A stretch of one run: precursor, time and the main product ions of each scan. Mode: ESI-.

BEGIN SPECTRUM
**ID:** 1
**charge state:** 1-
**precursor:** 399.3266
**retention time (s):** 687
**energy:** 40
peak(399.3273, 100)
peak(378.9948, 5)
peak(330.9823, 7)
peak(301.0148, 12)
peak(300.9709, 14)
peak(262.9966, 7)
peak(262.9408, 9)
peak(194.9251, 6)
peak(132.9790, 6)
peak(92.9284, 5)
END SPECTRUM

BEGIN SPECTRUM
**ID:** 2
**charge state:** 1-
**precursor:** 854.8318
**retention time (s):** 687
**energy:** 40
peak(709.9475, 44)
peak(301.0060, 100)
peak(300.9627, 39)
peak(294.9511, 19)
END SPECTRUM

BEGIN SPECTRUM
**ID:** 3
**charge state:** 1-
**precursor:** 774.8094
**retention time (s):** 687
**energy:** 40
peak(632.2386, 6)
peak(474.8556, 6)
peak(301.0047, 23)
peak(280.2405, 6)
peak(213.7832, 100)
peak(155.8804, 6)
peak(58.0903, 5)
END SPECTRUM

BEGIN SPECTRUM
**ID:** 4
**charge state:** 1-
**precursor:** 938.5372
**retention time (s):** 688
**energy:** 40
peak(607.7712, 7)
peak(360.0241, 8)
peak(301.0015, 24)
peak(213.8118, 100)
peak(200.8216, 5)
peak(112.9853, 8)
END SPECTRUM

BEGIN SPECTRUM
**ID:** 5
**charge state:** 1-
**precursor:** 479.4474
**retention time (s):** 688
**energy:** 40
peak(479.4535, 70)
peak(468.4180, 6)
peak(337.1855, 7)
peak(301.0098, 14)
peak(300.9699, 9)
peak(295.1418, 6)
peak(253.2538, 32)
peak(241.2199, 9)
peak(213.9415, 100)
peak(57.0336, 11)
END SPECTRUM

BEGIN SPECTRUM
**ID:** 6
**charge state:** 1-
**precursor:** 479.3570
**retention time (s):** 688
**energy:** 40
peak(442.7993, 19)
peak(351.2029, 22)
peak(337.1878, 28)
peak(300.9822, 60)
peak(256.1096, 21)
peak(253.2575, 100)
peak(241.2193, 26)
peak(147.1584, 19)
peak(89.8721, 18)
peak(67.9187, 21)
END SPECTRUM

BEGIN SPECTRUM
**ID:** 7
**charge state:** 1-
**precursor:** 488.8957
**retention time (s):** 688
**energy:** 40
peak(352.9226, 21)
peak(300.9937, 94)
peak(294.8908, 11)
peak(290.7016, 10)
peak(284.9306, 58)
peak(216.9446, 20)
peak(174.9573, 28)
peak(148.9558, 100)
peak(146.9612, 15)
peak(120.9616, 19)
END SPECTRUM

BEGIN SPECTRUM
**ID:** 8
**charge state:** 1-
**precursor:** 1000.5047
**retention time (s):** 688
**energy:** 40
peak(589.7065, 5)
peak(412.3341, 5)
peak(300.9774, 9)
peak(279.2330, 100)
peak(174.9579, 5)
peak(152.9960, 6)
peak(99.0971, 4)
peak(78.9582, 17)
END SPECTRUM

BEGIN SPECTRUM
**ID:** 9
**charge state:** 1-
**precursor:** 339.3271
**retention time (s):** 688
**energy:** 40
peak(339.3274, 100)
peak(327.7124, 8)
peak(301.0063, 11)
peak(298.9934, 8)
peak(204.1110, 7)
peak(183.0138, 17)
peak(120.9863, 8)
END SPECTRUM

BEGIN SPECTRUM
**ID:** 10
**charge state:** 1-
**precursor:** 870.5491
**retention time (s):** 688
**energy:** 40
peak(300.9844, 100)
peak(220.2184, 17)
peak(159.1367, 20)
peak(146.8437, 18)
peak(112.9842, 82)
END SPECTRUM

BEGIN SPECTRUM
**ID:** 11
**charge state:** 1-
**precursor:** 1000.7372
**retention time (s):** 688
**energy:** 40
peak(1000.7383, 56)
peak(711.3110, 11)
peak(300.9781, 28)
peak(279.2327, 100)
peak(268.7034, 4)
peak(152.9967, 5)
peak(78.9588, 13)
END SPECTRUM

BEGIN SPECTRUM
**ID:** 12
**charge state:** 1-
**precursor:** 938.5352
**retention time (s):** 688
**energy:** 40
peak(920.7960, 29)
peak(886.9696, 29)
peak(627.7703, 25)
peak(398.2313, 26)
peak(300.9954, 100)
peak(214.2674, 92)
peak(194.0535, 27)
peak(182.9137, 24)
peak(133.9392, 26)
peak(112.9852, 45)
END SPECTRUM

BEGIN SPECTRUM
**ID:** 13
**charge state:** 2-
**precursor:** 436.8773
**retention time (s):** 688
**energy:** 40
peak(306.9210, 16)
peak(300.9715, 14)
peak(300.9066, 25)
peak(242.9451, 15)
peak(232.9144, 43)
peak(214.2677, 89)
peak(174.9555, 68)
peak(164.9264, 100)
peak(146.9607, 36)
peak(136.9328, 27)
END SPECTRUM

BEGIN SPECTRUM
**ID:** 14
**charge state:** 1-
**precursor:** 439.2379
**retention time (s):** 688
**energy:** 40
peak(439.2375, 100)
peak(409.2337, 12)
peak(308.9113, 14)
peak(301.0022, 20)
peak(178.9499, 9)
peak(174.9552, 32)
peak(166.9228, 17)
peak(160.9771, 9)
peak(146.9608, 25)
peak(118.9664, 12)
END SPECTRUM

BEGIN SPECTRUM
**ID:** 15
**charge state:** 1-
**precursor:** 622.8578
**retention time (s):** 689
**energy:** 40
peak(420.2389, 15)
peak(394.9538, 17)
peak(362.2379, 14)
peak(301.0200, 34)
peak(300.9776, 100)
peak(146.9623, 16)
peak(60.0723, 13)
peak(51.9063, 13)
END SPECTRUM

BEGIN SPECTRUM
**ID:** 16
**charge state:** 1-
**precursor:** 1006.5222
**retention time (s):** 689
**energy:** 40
peak(711.7219, 28)
peak(439.1035, 24)
peak(300.9986, 100)
peak(300.9370, 22)
peak(300.8848, 24)
peak(233.2856, 22)
peak(188.1860, 24)
END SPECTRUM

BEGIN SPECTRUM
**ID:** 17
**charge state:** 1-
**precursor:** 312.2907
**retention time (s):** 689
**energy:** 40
peak(312.2918, 100)
peak(300.9857, 11)
peak(243.9500, 8)
peak(242.9481, 4)
peak(176.9605, 3)
peak(175.9589, 80)
peak(174.9554, 61)
peak(147.9638, 33)
peak(146.9604, 45)
peak(118.9667, 10)
END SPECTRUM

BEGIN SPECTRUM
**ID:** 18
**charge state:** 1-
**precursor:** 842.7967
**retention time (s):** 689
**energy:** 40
peak(300.9862, 28)
peak(266.0972, 6)
peak(230.8053, 6)
peak(213.8898, 100)
peak(82.0761, 5)
peak(74.0681, 6)
END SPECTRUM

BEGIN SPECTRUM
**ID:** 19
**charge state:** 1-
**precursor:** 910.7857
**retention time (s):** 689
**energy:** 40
peak(736.8704, 33)
peak(704.4626, 39)
peak(571.9714, 35)
peak(300.9732, 100)
peak(282.9997, 37)
END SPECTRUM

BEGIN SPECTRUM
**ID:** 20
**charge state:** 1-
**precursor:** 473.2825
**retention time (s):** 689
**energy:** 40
peak(473.2823, 100)
peak(457.2622, 6)
peak(336.8628, 7)
peak(300.9868, 9)
peak(214.0106, 14)
peak(213.9711, 29)
peak(213.9346, 7)
peak(205.1616, 12)
peak(200.8822, 9)
peak(123.0449, 9)
END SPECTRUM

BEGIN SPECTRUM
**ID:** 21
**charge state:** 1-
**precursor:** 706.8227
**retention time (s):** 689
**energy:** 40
peak(317.3640, 13)
peak(300.9814, 100)
peak(174.9564, 15)
peak(150.8590, 12)
peak(141.1318, 13)
END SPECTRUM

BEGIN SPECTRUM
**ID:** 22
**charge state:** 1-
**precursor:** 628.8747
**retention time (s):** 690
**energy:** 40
peak(369.2320, 13)
peak(305.9285, 12)
peak(300.9904, 100)
peak(196.2178, 11)
peak(195.8664, 11)
peak(164.9274, 12)
peak(161.9016, 11)
peak(139.8409, 13)
peak(110.8498, 11)
peak(50.9841, 11)
END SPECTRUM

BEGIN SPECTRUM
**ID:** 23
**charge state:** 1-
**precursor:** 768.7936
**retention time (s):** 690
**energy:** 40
peak(765.8142, 8)
peak(629.8363, 8)
peak(300.9809, 35)
peak(279.2382, 9)
peak(213.8173, 100)
peak(213.7912, 34)
END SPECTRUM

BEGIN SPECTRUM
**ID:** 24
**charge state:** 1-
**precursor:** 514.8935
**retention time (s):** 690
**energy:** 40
peak(378.9236, 2)
peak(310.9313, 18)
peak(242.9435, 49)
peak(242.9181, 2)
peak(220.0228, 1)
peak(219.9967, 2)
peak(174.9554, 100)
peak(174.9318, 3)
peak(146.9603, 38)
peak(118.9652, 3)
END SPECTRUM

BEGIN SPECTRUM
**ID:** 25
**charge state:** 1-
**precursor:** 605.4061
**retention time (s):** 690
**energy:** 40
peak(567.8255, 20)
peak(368.1201, 17)
peak(362.2550, 20)
peak(301.0009, 100)
END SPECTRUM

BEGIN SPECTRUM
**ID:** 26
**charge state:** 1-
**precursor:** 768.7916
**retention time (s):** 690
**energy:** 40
peak(710.9313, 36)
peak(641.0100, 16)
peak(637.0560, 16)
peak(477.2053, 16)
peak(301.0070, 100)
peak(300.9651, 28)
peak(279.7262, 16)
peak(279.2363, 36)
peak(240.0191, 16)
peak(79.0807, 16)
END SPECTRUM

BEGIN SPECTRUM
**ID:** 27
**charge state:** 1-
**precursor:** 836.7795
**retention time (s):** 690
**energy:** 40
peak(458.7275, 17)
peak(300.9831, 37)
peak(216.9698, 100)
peak(216.9437, 35)
peak(182.9245, 15)
peak(152.1953, 17)
END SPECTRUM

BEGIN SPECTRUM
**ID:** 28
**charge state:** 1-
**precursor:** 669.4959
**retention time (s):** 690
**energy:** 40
peak(463.1925, 24)
peak(355.1908, 26)
peak(300.9969, 100)
peak(201.0322, 25)
END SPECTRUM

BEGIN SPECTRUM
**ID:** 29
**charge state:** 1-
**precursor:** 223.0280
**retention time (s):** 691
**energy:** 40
peak(223.0280, 100)
peak(206.9968, 3)
peak(202.9949, 1)
peak(194.9060, 1)
peak(149.0087, 7)
peak(93.0002, 2)
peak(74.9896, 8)
END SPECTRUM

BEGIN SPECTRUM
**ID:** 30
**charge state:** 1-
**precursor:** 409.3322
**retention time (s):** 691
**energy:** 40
peak(365.3412, 100)
peak(363.3623, 37)
peak(301.0005, 41)
peak(278.9147, 100)
peak(272.9604, 15)
peak(250.9206, 15)
peak(164.9273, 16)
peak(158.9796, 19)
peak(148.9561, 48)
peak(120.9620, 28)
END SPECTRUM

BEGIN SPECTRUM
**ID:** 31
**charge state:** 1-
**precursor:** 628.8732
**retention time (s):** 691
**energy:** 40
peak(548.6490, 11)
peak(474.8187, 13)
peak(438.0676, 12)
peak(300.9881, 100)
peak(194.8981, 10)
END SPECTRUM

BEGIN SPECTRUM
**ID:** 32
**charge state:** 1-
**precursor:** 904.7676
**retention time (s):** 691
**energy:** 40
peak(901.3405, 7)
peak(606.4160, 6)
peak(411.3642, 7)
peak(331.9645, 6)
peak(301.0114, 14)
peak(300.9711, 14)
peak(240.2151, 6)
peak(214.2111, 100)
peak(179.8850, 6)
peak(123.8594, 6)
END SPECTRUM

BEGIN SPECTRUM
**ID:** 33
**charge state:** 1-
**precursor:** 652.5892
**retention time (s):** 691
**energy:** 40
peak(652.5883, 46)
peak(564.6873, 9)
peak(309.3184, 15)
peak(301.0064, 16)
peak(300.9700, 14)
peak(275.9850, 7)
peak(214.9234, 100)
peak(183.1582, 8)
END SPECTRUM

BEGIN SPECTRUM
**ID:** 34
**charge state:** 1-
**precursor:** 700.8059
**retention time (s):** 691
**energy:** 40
peak(306.7593, 15)
peak(304.9180, 15)
peak(300.9904, 100)
peak(174.9568, 29)
END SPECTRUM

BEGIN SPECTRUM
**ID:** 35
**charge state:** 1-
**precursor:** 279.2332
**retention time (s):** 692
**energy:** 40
peak(279.2331, 100)
peak(250.9199, 20)
peak(222.9250, 10)
peak(194.9320, 4)
peak(174.9554, 18)
peak(164.9266, 17)
peak(148.9567, 46)
peak(146.9603, 19)
peak(136.9312, 7)
peak(120.9612, 40)
END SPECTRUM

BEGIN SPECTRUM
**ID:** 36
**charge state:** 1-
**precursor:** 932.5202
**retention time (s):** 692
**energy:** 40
peak(606.6421, 35)
peak(351.2253, 39)
peak(301.0091, 100)
peak(222.2075, 32)
peak(174.9561, 47)
peak(146.9633, 42)
END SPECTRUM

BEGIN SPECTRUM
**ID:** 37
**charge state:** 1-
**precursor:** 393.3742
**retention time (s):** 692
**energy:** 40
peak(393.3742, 100)
peak(324.9685, 11)
peak(301.0157, 9)
peak(300.9728, 14)
peak(262.9410, 10)
peak(233.0397, 4)
peak(182.0610, 4)
peak(174.9567, 8)
peak(146.9610, 5)
END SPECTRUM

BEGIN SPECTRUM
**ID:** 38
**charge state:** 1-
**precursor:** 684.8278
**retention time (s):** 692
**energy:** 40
peak(437.2587, 34)
peak(301.0064, 100)
peak(300.9658, 60)
peak(284.1907, 33)
peak(121.0435, 35)
peak(94.9736, 31)
END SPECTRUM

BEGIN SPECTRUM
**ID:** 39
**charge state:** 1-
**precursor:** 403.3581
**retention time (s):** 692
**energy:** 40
peak(403.3588, 100)
peak(382.9947, 5)
peak(361.3558, 5)
peak(300.9975, 21)
peak(288.9410, 10)
peak(174.9578, 11)
peak(158.9791, 7)
peak(146.9617, 6)
peak(125.0262, 4)
peak(112.8804, 4)
END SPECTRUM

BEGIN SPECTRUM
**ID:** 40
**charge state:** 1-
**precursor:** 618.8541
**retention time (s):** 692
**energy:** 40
peak(550.3870, 36)
peak(338.6920, 37)
peak(300.9993, 100)
peak(219.0851, 38)
peak(181.8441, 32)
peak(174.9571, 35)
peak(76.0508, 38)
END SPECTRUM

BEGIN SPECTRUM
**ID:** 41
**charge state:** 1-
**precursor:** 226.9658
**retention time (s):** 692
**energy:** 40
peak(215.0934, 7)
peak(158.9777, 100)
peak(158.9562, 3)
peak(142.9934, 2)
peak(130.9826, 76)
peak(114.9876, 18)
peak(110.9758, 2)
peak(102.9875, 11)
peak(86.9926, 8)
peak(70.9977, 5)
END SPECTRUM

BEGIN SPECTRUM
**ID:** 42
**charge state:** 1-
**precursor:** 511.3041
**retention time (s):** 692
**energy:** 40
peak(511.3038, 96)
peak(306.9162, 53)
peak(304.9140, 24)
peak(300.9792, 27)
peak(283.2644, 100)
peak(176.9632, 11)
peak(174.9555, 53)
peak(152.9951, 27)
peak(146.9603, 37)
peak(78.9586, 14)
END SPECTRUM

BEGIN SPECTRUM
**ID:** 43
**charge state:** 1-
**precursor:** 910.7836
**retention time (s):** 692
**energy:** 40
peak(709.7227, 38)
peak(502.2725, 16)
peak(300.9826, 100)
peak(275.1506, 13)
peak(210.0317, 13)
peak(190.8786, 15)
peak(174.2017, 12)
peak(164.1055, 14)
END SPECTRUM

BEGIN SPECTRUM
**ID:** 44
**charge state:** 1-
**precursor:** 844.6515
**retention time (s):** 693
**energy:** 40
peak(710.1093, 24)
peak(522.6010, 11)
peak(425.9189, 13)
peak(300.9963, 100)
peak(67.8912, 9)
peak(67.0608, 9)
peak(64.0471, 9)
END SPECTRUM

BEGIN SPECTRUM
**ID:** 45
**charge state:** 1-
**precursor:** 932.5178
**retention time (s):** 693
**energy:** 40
peak(714.5332, 37)
peak(706.7412, 33)
peak(524.0584, 38)
peak(301.0102, 100)
peak(300.9680, 86)
peak(182.1413, 40)
peak(112.1431, 32)
END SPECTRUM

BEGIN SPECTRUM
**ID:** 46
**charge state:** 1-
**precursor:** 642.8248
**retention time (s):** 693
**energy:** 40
peak(583.2245, 6)
peak(425.1913, 5)
peak(300.9864, 29)
peak(281.7181, 6)
peak(213.7600, 100)
END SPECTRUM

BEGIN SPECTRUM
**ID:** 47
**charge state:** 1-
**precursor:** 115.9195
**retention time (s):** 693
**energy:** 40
peak(115.9195, 100)
peak(103.5731, 7)
peak(101.1833, 8)
peak(99.9255, 19)
peak(89.3267, 8)
peak(62.4139, 12)
peak(52.6964, 7)
END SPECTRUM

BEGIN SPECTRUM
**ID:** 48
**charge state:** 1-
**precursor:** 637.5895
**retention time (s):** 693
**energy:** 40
peak(606.4260, 37)
peak(352.8272, 35)
peak(301.0100, 100)
peak(300.9684, 82)
peak(161.0416, 28)
peak(53.0186, 27)
END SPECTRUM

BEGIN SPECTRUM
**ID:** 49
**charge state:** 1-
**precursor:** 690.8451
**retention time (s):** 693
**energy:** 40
peak(301.0146, 81)
peak(300.9706, 100)
peak(162.4251, 20)
peak(80.7362, 21)
peak(75.6091, 20)
peak(62.8787, 19)
peak(62.5205, 58)
END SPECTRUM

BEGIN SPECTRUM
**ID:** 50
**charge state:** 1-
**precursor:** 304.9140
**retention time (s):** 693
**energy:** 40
peak(304.9142, 10)
peak(276.9189, 1)
peak(248.9238, 1)
peak(213.7571, 3)
peak(174.9554, 100)
peak(174.9183, 1)
peak(160.9765, 2)
peak(146.9603, 66)
peak(118.9652, 11)
END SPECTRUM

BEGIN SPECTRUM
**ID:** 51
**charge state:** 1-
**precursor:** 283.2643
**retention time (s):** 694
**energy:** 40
peak(283.2645, 100)
peak(262.9957, 2)
peak(242.9904, 2)
peak(216.9917, 2)
peak(185.7915, 2)
peak(152.9502, 2)
peak(146.9610, 2)
peak(124.9545, 2)
peak(120.9618, 2)
peak(84.8952, 2)
END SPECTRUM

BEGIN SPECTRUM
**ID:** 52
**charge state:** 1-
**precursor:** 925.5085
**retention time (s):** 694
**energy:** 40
peak(711.1746, 24)
peak(300.9860, 100)
peak(187.8462, 19)
peak(175.0603, 18)
peak(163.8956, 15)
peak(68.9537, 15)
END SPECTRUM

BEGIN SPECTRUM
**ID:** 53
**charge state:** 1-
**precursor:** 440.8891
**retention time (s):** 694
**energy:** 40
peak(372.8990, 1)
peak(304.9142, 98)
peak(300.9999, 2)
peak(248.9236, 2)
peak(214.1947, 11)
peak(174.9554, 100)
peak(160.9760, 2)
peak(146.9603, 69)
peak(130.9661, 1)
peak(118.9652, 7)
END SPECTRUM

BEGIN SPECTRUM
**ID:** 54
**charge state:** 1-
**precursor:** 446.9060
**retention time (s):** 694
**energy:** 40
peak(310.9314, 8)
peak(300.9948, 4)
peak(242.9435, 46)
peak(242.9179, 2)
peak(174.9769, 1)
peak(174.9555, 100)
peak(174.9310, 3)
peak(146.9603, 45)
peak(130.9664, 1)
peak(118.9651, 4)
END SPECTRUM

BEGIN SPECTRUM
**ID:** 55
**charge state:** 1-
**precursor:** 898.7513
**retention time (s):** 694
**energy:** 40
peak(413.0653, 20)
peak(300.9727, 37)
peak(215.8818, 70)
peak(215.8551, 100)
peak(158.1494, 15)
END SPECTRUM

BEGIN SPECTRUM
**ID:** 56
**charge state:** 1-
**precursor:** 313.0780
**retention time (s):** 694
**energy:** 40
peak(301.0068, 19)
peak(182.9456, 39)
peak(176.9618, 45)
peak(174.9555, 83)
peak(154.9507, 28)
peak(146.9603, 50)
peak(118.9663, 12)
peak(93.0008, 10)
peak(91.0210, 100)
peak(74.9897, 25)
END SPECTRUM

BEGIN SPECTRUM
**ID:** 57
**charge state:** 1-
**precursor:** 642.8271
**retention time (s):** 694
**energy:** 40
peak(581.4889, 12)
peak(365.1950, 14)
peak(300.9970, 100)
peak(273.8515, 11)
peak(174.9566, 16)
peak(91.0169, 10)
END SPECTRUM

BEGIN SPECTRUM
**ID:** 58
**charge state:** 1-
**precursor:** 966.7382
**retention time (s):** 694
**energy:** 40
peak(779.8657, 17)
peak(711.1301, 31)
peak(300.9973, 100)
peak(156.1252, 16)
peak(94.0836, 15)
peak(72.9101, 15)
END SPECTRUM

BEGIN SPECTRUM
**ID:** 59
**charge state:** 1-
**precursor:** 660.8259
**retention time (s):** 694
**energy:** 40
peak(621.4146, 40)
peak(408.9886, 53)
peak(301.0009, 100)
peak(68.0977, 47)
peak(55.9090, 35)
END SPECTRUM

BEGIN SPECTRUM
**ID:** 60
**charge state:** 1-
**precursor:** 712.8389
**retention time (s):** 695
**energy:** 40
peak(513.1488, 28)
peak(374.2992, 36)
peak(339.1801, 28)
peak(300.9995, 100)
peak(179.1579, 31)
peak(128.1614, 33)
END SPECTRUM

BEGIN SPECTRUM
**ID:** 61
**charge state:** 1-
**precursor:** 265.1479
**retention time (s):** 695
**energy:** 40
peak(265.1478, 100)
peak(250.9235, 6)
peak(244.9880, 6)
peak(222.9257, 4)
peak(216.9890, 10)
peak(208.9478, 3)
peak(148.9568, 4)
peak(120.9621, 5)
peak(112.9858, 6)
peak(96.9589, 77)
END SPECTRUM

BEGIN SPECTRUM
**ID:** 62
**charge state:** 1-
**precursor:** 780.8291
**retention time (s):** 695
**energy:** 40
peak(530.1526, 25)
peak(429.4525, 29)
peak(301.0089, 100)
peak(300.9673, 49)
peak(258.0703, 22)
peak(169.2012, 24)
END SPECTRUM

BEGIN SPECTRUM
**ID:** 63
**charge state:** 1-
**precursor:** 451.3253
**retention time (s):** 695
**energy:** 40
peak(451.3257, 100)
peak(337.1891, 7)
peak(323.1736, 7)
peak(304.9145, 27)
peak(300.9845, 19)
peak(178.9502, 10)
peak(178.9340, 4)
peak(174.9555, 35)
peak(150.9545, 5)
peak(146.9605, 24)
END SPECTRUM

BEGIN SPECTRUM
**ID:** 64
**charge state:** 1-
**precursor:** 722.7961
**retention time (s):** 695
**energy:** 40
peak(601.5893, 44)
peak(394.1674, 45)
peak(370.8592, 48)
peak(301.0120, 100)
peak(300.9641, 84)
peak(160.9941, 41)
peak(61.0800, 39)
END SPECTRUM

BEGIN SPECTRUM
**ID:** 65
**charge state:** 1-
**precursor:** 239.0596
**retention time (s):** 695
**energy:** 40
peak(239.0630, 3)
peak(223.0281, 100)
peak(222.9932, 3)
peak(215.0844, 5)
peak(215.0575, 4)
peak(206.9988, 2)
peak(149.0102, 3)
peak(102.9557, 5)
peak(91.0210, 7)
peak(74.9897, 6)
END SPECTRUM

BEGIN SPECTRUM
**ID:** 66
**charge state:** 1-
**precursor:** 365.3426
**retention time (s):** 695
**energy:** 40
peak(365.3426, 100)
peak(300.9945, 6)
peak(296.8818, 16)
peak(228.9663, 5)
peak(214.9508, 3)
peak(166.9232, 23)
peak(160.9777, 15)
peak(146.9616, 4)
peak(138.9293, 12)
peak(132.9820, 8)
END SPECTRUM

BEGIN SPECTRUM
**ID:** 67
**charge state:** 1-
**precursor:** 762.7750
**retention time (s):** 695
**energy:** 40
peak(710.6077, 36)
peak(408.4092, 15)
peak(300.9884, 100)
peak(174.9570, 21)
peak(60.9227, 17)
END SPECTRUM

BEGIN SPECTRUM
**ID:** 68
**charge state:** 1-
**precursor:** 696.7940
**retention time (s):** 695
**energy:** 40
peak(690.3270, 15)
peak(609.0906, 12)
peak(606.0028, 12)
peak(446.1914, 14)
peak(416.2395, 16)
peak(300.9844, 100)
peak(279.2375, 21)
peak(174.9572, 14)
peak(152.9966, 17)
peak(78.9586, 16)
END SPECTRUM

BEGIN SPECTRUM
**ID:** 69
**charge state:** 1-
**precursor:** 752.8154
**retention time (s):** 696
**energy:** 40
peak(710.4468, 25)
peak(710.3317, 22)
peak(613.7324, 20)
peak(333.7056, 17)
peak(301.0066, 100)
peak(300.9643, 31)
END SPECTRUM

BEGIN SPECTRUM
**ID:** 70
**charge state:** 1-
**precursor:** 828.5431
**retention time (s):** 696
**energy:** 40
peak(694.9693, 47)
peak(513.6025, 39)
peak(478.8341, 39)
peak(301.0121, 100)
peak(300.9642, 78)
peak(238.2011, 38)
END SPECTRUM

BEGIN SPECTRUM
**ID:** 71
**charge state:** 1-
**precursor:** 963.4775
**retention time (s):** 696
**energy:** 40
peak(353.6486, 11)
peak(300.9868, 31)
peak(220.5421, 9)
peak(215.7258, 100)
peak(170.4944, 10)
peak(118.7822, 10)
peak(89.2469, 9)
END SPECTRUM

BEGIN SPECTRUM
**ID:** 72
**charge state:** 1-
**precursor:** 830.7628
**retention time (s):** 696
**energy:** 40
peak(388.7290, 5)
peak(300.9903, 27)
peak(294.8973, 5)
peak(237.3829, 5)
peak(213.4796, 100)
peak(213.4591, 5)
peak(102.2892, 4)
peak(66.6173, 4)
peak(62.4563, 9)
peak(60.4625, 5)
END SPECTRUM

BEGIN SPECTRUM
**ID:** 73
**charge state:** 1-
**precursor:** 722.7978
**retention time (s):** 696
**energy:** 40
peak(686.7371, 48)
peak(328.0336, 55)
peak(301.0347, 83)
peak(301.0142, 78)
peak(300.9731, 100)
peak(96.1262, 46)
peak(92.0086, 52)
peak(60.9515, 48)
END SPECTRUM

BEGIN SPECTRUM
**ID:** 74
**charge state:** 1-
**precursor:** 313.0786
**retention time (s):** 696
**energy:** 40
peak(300.9960, 22)
peak(214.2560, 58)
peak(182.9455, 61)
peak(178.9509, 18)
peak(176.9620, 54)
peak(174.9551, 100)
peak(154.9502, 35)
peak(146.9602, 82)
peak(91.0209, 94)
peak(74.9903, 17)
END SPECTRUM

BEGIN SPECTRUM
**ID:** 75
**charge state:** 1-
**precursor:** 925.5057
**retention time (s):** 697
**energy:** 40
peak(710.1698, 36)
peak(524.8435, 26)
peak(511.9622, 27)
peak(301.0053, 100)
peak(300.9633, 50)
peak(266.7007, 23)
peak(162.1008, 22)
peak(98.0126, 21)
peak(85.9786, 24)
END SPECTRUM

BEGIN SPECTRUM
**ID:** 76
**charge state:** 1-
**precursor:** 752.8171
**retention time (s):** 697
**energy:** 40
peak(714.5662, 79)
peak(679.6022, 59)
peak(557.1903, 63)
peak(300.9810, 100)
peak(243.9200, 66)
peak(237.0844, 50)
peak(159.0397, 57)
peak(153.1189, 52)
peak(70.1023, 46)
peak(64.9866, 54)
END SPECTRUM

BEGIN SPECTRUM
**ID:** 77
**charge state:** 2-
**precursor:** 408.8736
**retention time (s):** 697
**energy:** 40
peak(301.0139, 9)
peak(300.9702, 10)
peak(278.9147, 100)
peak(250.9197, 26)
peak(222.9250, 13)
peak(174.9558, 19)
peak(164.9263, 11)
peak(148.9559, 55)
peak(146.9598, 12)
peak(120.9608, 24)
END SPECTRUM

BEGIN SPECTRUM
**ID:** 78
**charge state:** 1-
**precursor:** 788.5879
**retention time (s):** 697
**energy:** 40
peak(710.3423, 49)
peak(387.0302, 17)
peak(301.0029, 100)
peak(66.9073, 15)
END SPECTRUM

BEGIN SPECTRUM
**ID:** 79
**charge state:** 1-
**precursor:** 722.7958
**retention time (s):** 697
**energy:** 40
peak(641.3384, 13)
peak(598.4119, 14)
peak(301.0021, 24)
peak(215.9498, 100)
peak(215.9241, 33)
END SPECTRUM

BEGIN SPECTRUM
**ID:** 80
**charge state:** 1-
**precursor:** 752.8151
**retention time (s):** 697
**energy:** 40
peak(714.5677, 30)
peak(710.2241, 24)
peak(396.7924, 27)
peak(313.1396, 23)
peak(301.0443, 20)
peak(300.9900, 100)
peak(219.0440, 24)
END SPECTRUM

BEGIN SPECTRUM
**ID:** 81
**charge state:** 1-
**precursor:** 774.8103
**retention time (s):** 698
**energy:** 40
peak(301.0048, 100)
peak(274.0710, 30)
peak(147.8347, 25)
peak(111.0129, 25)
peak(73.9733, 23)
END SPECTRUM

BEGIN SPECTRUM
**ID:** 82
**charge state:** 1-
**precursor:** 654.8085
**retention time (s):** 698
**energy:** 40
peak(451.9936, 13)
peak(338.0054, 10)
peak(309.3194, 12)
peak(300.9774, 20)
peak(274.2415, 13)
peak(215.1131, 100)
peak(215.0873, 33)
peak(164.2054, 11)
peak(159.0965, 12)
peak(141.1799, 13)
END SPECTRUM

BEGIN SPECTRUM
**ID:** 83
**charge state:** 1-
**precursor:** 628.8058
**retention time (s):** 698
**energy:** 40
peak(442.7505, 27)
peak(301.0154, 68)
peak(300.9723, 100)
peak(193.1565, 29)
peak(76.0229, 26)
END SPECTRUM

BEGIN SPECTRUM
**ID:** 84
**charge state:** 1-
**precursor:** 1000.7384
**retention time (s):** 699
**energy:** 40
peak(1000.7387, 67)
peak(711.8968, 7)
peak(489.3172, 4)
peak(301.0068, 17)
peak(279.2329, 100)
peak(256.0931, 4)
peak(174.9572, 4)
peak(104.8929, 4)
peak(78.9579, 16)
peak(78.9537, 5)
END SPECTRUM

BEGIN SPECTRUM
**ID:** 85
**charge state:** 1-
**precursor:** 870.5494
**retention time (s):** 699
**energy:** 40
peak(488.8557, 26)
peak(301.0671, 33)
peak(301.0177, 95)
peak(300.9602, 100)
peak(220.0804, 69)
peak(220.0603, 63)
peak(116.8523, 26)
peak(112.9858, 31)
peak(74.9972, 26)
END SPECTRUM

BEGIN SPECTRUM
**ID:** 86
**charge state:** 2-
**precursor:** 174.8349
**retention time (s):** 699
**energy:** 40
peak(160.9758, 3)
peak(146.9883, 1)
peak(146.9603, 100)
peak(118.9652, 21)
peak(102.9701, 1)
END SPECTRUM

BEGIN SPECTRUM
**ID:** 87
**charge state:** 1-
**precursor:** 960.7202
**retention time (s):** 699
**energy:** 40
peak(762.0714, 30)
peak(741.1301, 30)
peak(711.0364, 29)
peak(387.4051, 25)
peak(311.9413, 26)
peak(301.0018, 100)
peak(300.9432, 34)
peak(286.7926, 26)
peak(218.0309, 27)
peak(119.8431, 25)
END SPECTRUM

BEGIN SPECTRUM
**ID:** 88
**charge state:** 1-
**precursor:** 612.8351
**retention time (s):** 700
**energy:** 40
peak(489.9005, 14)
peak(300.9937, 100)
peak(206.4671, 13)
peak(185.5498, 14)
peak(68.3442, 13)
peak(62.5145, 27)
peak(52.5463, 11)
END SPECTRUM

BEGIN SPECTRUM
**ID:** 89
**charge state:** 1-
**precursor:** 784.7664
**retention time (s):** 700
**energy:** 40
peak(710.8750, 33)
peak(301.0074, 100)
peak(300.9654, 44)
peak(250.8854, 21)
END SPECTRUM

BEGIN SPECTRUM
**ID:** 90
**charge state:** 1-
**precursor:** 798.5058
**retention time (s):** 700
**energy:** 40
peak(711.0081, 37)
peak(545.5657, 16)
peak(432.6609, 14)
peak(426.0207, 15)
peak(375.6829, 14)
peak(300.9849, 100)
peak(118.9663, 34)
peak(59.0130, 23)
END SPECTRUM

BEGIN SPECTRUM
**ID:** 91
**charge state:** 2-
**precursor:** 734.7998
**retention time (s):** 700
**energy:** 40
peak(859.6572, 46)
peak(855.0964, 45)
peak(743.9717, 50)
peak(678.4627, 75)
peak(488.6732, 46)
peak(301.0135, 96)
peak(300.9651, 87)
peak(238.0726, 43)
peak(221.6765, 61)
peak(221.6554, 100)
END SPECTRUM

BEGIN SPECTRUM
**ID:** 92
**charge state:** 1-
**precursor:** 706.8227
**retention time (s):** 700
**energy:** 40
peak(518.9216, 30)
peak(434.8803, 83)
peak(304.9165, 40)
peak(301.0024, 30)
peak(300.9720, 25)
peak(174.9579, 100)
peak(146.9620, 44)
peak(87.8956, 27)
END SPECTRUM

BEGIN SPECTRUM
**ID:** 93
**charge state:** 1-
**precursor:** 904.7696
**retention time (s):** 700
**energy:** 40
peak(709.7864, 24)
peak(466.4929, 17)
peak(319.1255, 15)
peak(300.9969, 100)
peak(246.2237, 13)
peak(159.1660, 17)
peak(70.9297, 14)
END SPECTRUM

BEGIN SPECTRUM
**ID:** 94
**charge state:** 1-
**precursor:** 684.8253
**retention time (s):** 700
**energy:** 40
peak(434.8813, 31)
peak(408.2369, 29)
peak(301.0138, 87)
peak(300.9697, 100)
peak(280.2614, 27)
peak(202.0986, 25)
peak(174.9572, 31)
END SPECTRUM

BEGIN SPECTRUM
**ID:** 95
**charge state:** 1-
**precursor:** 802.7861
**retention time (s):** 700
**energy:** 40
peak(742.5406, 19)
peak(300.9959, 15)
peak(279.2332, 100)
peak(255.2333, 42)
peak(224.0714, 5)
peak(99.1035, 4)
peak(93.9690, 3)
peak(78.9586, 12)
END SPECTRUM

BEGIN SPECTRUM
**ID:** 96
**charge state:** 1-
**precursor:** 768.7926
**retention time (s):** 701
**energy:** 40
peak(710.1141, 57)
peak(655.1770, 28)
peak(513.0164, 30)
peak(304.9150, 35)
peak(301.0138, 91)
peak(300.9698, 100)
peak(281.2522, 41)
peak(279.2362, 49)
peak(174.9554, 53)
peak(146.9610, 29)
END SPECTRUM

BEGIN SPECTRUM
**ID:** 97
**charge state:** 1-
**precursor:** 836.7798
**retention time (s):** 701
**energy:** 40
peak(598.6575, 32)
peak(593.3823, 25)
peak(301.0174, 47)
peak(300.9762, 100)
peak(120.9335, 24)
peak(93.0194, 22)
END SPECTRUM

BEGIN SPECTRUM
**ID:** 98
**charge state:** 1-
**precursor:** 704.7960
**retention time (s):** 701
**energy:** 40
peak(575.8872, 22)
peak(527.4470, 19)
peak(300.9967, 100)
peak(264.2574, 19)
peak(186.9700, 17)
peak(174.9570, 22)
peak(105.8874, 21)
END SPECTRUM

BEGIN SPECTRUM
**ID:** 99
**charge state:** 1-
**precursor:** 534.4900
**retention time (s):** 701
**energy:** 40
peak(534.4896, 100)
peak(312.2910, 6)
peak(301.0006, 3)
peak(280.2635, 10)
peak(253.2175, 3)
peak(225.2228, 15)
peak(216.9756, 10)
peak(216.9485, 6)
peak(174.9552, 7)
peak(146.9604, 4)
END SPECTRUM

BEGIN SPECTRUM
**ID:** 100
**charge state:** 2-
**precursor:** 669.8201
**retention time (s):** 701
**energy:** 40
peak(1012.6215, 19)
peak(918.7260, 19)
peak(712.0696, 35)
peak(658.8449, 22)
peak(378.6136, 20)
peak(365.0240, 23)
peak(301.0029, 100)
peak(255.2303, 24)
peak(205.2986, 21)
peak(174.9556, 27)
END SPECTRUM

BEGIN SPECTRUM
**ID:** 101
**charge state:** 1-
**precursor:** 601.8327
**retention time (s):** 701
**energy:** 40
peak(301.0017, 100)
peak(208.3527, 13)
peak(93.7306, 14)
peak(62.5454, 29)
peak(58.7281, 12)
END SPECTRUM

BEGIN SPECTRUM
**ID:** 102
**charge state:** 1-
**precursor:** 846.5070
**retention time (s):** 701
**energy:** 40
peak(776.7276, 14)
peak(711.0022, 18)
peak(710.8870, 20)
peak(300.9836, 100)
peak(232.8260, 11)
peak(84.8804, 11)
END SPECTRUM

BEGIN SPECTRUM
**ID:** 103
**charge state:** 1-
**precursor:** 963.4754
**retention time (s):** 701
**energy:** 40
peak(711.0015, 30)
peak(300.9989, 100)
peak(274.1929, 13)
peak(150.7217, 12)
peak(149.3555, 14)
peak(124.3819, 13)
peak(95.3712, 16)
peak(69.1515, 12)
END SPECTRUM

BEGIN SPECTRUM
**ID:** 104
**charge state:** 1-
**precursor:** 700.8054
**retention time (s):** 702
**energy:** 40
peak(564.8388, 25)
peak(451.7183, 8)
peak(434.8774, 25)
peak(304.9139, 49)
peak(300.9890, 47)
peak(174.9555, 100)
peak(146.9603, 56)
peak(95.8769, 7)
peak(73.9436, 7)
END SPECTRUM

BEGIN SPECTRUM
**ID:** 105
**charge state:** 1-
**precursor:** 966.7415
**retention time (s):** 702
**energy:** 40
peak(710.3138, 76)
peak(301.0099, 100)
peak(300.9677, 56)
peak(185.2193, 26)
peak(114.1271, 29)
END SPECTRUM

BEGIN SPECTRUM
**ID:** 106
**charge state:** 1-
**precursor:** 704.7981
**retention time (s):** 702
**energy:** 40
peak(632.7987, 16)
peak(300.9908, 100)
peak(282.7014, 16)
peak(246.9239, 16)
peak(119.8441, 15)
peak(73.0428, 13)
END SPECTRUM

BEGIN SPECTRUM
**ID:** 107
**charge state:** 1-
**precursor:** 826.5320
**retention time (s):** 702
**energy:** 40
peak(673.4147, 16)
peak(497.4067, 15)
peak(301.0435, 15)
peak(301.0143, 21)
peak(300.9731, 39)
peak(245.8351, 13)
peak(222.0265, 13)
peak(145.1674, 14)
peak(110.9748, 100)
peak(91.0595, 12)
END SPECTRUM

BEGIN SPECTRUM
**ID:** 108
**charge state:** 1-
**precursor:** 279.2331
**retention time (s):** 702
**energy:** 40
peak(279.2330, 85)
peak(250.9196, 37)
peak(222.9247, 21)
peak(174.9553, 34)
peak(164.9266, 26)
peak(148.9565, 100)
peak(146.9603, 37)
peak(136.9316, 10)
peak(120.9610, 70)
peak(118.9653, 7)
END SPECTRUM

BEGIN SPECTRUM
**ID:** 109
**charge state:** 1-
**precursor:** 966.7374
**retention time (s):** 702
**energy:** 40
peak(710.7485, 34)
peak(474.3278, 24)
peak(301.0080, 100)
peak(300.9666, 52)
peak(148.0344, 24)
peak(88.0075, 26)
END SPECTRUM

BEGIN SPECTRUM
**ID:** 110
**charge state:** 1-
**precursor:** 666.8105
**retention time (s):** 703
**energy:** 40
peak(620.9931, 26)
peak(323.3414, 30)
peak(322.9019, 23)
peak(301.0138, 100)
peak(300.9703, 97)
END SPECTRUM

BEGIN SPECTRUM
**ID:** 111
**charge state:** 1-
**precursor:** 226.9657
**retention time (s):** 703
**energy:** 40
peak(206.9892, 3)
peak(178.9932, 5)
peak(162.9995, 4)
peak(158.9778, 100)
peak(142.9919, 6)
peak(130.9826, 84)
peak(114.9874, 11)
peak(110.9756, 6)
peak(102.9876, 14)
peak(86.9927, 7)
END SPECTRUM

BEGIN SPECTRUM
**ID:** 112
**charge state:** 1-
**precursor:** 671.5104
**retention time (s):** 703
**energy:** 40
peak(579.6099, 20)
peak(450.0729, 17)
peak(415.5001, 20)
peak(391.2292, 42)
peak(314.2378, 22)
peak(300.9800, 100)
peak(279.2358, 30)
peak(255.2365, 79)
peak(152.9964, 44)
peak(78.9586, 55)
END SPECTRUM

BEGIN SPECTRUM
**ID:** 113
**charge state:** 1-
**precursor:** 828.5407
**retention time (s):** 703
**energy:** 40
peak(300.9986, 100)
peak(281.2496, 23)
peak(157.0217, 16)
peak(144.1819, 18)
peak(112.9847, 38)
peak(86.9209, 16)
END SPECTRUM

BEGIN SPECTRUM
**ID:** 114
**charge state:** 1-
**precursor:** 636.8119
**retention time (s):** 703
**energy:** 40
peak(483.2335, 23)
peak(303.2677, 18)
peak(300.9845, 100)
peak(174.9571, 50)
peak(159.0795, 23)
peak(146.9625, 33)
peak(76.8997, 17)
peak(71.0149, 18)
END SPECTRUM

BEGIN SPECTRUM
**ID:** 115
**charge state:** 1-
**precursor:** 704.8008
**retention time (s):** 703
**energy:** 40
peak(587.9738, 12)
peak(301.0000, 100)
peak(158.3076, 12)
peak(118.7973, 12)
peak(84.6104, 13)
peak(79.1465, 12)
peak(77.7113, 13)
peak(62.5455, 26)
peak(62.5423, 14)
peak(53.3502, 11)
END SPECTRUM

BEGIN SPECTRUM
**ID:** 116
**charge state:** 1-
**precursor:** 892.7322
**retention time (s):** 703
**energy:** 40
peak(792.6184, 22)
peak(711.4125, 37)
peak(300.9809, 100)
peak(168.3978, 16)
peak(117.6937, 15)
peak(62.4962, 28)
peak(62.4932, 21)
END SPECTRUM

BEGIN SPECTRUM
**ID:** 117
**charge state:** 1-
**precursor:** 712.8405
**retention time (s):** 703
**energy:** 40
peak(711.2310, 71)
peak(527.9552, 27)
peak(384.8230, 27)
peak(301.0124, 100)
peak(300.9692, 91)
peak(271.8033, 29)
peak(191.1227, 27)
peak(86.9763, 29)
END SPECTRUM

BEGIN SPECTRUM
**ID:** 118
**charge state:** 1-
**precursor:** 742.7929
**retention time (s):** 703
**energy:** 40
peak(480.3169, 4)
peak(300.9714, 3)
peak(282.2565, 3)
peak(281.2518, 4)
peak(280.2409, 4)
peak(279.2332, 100)
peak(255.2328, 36)
peak(168.0448, 4)
peak(152.9967, 5)
peak(78.9580, 13)
END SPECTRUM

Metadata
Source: Triticum aestivum
Instrument: Thermo Q Exactive HF-X Orbitrap
Preparation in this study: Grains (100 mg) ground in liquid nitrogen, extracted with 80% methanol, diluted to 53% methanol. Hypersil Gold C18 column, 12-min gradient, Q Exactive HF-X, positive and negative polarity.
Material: grain
Extract: 80% methanol
Strain: Zhengmai 7698
Method: negative polarity, C18
This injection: sample source: wheat grains
Project: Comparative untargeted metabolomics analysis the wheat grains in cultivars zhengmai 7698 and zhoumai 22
